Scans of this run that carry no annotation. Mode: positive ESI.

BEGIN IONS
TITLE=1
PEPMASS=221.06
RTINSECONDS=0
72.83 100
91.04 3
136.98 4
151.01 5
152.50 3
161.03 2
163.22 3
164.94 5
170.97 5
175.01 4
179.06 11
193.15 17
203.08 15
204.15 47
205.06 64
206.06 13
207.06 8
221.14 12
END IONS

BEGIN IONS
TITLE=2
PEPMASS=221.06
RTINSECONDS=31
72.87 100
94.97 2
133.06 4
137.05 7
146.89 4
151.20 6
152.91 5
160.94 5
162.25 3
164.95 4
175.03 4
177.11 4
179.06 6
192.02 8
193.09 9
203.26 13
204.09 29
205.08 91
206.15 40
206.96 10
221.12 8
END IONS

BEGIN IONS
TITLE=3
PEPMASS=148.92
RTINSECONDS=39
80.89 5
92.90 19
107.01 18
120.94 26
130.97 3
132.89 100
148.90 6
END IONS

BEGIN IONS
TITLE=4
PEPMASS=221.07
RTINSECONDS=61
72.84 100
121.89 2
132.95 3
137.01 7
151.11 3
160.95 8
164.93 5
175.09 5
179.01 4
193.07 17
203.10 13
204.09 18
205.09 91
206.03 14
207.00 8
221.03 11
END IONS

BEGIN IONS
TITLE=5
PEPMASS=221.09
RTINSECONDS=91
72.86 100
94.95 5
122.86 3
136.99 4
153.02 2
162.92 2
165.08 14
175.07 7
178.97 9
193.26 12
203.28 14
204.28 37
205.03 82
206.17 22
207.03 10
221.10 7
END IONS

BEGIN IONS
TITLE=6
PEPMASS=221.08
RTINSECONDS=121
72.84 100
149.23 3
164.94 5
189.06 3
193.14 13
203.14 7
204.11 25
205.03 67
206.11 45
207.07 9
221.09 9
END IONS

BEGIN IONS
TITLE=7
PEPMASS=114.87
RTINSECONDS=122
56.88 14
57.86 7
58.78 9
69.95 7
70.75 34
72.73 4
78.92 2
84.91 5
86.84 8
96.80 100
114.85 4
END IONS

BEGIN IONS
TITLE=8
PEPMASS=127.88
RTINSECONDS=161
83.00 6
96.79 3
97.90 25
98.92 3
99.89 2
108.92 13
109.89 100
127.90 6
END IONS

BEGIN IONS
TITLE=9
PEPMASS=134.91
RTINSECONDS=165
93.00 3
101.02 3
101.84 19
102.86 100
106.89 5
116.82 14
120.90 5
END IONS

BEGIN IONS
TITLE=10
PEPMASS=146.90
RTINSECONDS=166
101.01 2
102.89 5
104.95 4
114.94 31
118.94 7
127.94 18
128.88 100
130.13 3
132.99 4
146.70 11
END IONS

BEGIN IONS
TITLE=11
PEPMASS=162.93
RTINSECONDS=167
81.05 3
92.97 4
104.97 9
106.86 21
114.97 3
116.96 7
119.91 3
121.03 23
122.98 3
130.92 35
133.05 28
133.88 5
135.05 23
144.83 100
148.93 17
162.86 13
END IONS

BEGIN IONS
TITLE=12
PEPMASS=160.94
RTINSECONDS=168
84.83 5
104.88 6
112.85 8
114.93 23
116.98 4
118.95 8
124.98 2
127.12 4
127.82 4
128.87 100
130.97 4
133.02 20
142.82 25
145.98 3
146.94 10
161.07 6
END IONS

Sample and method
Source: Actaea racemosa
Mass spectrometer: LTQ XL
Material: commercial supplement
Study: Analysis of botanicals and botanical supplements by LC-MS/MS-based molecular networking: approaches for annotating plant metabolites and authentication
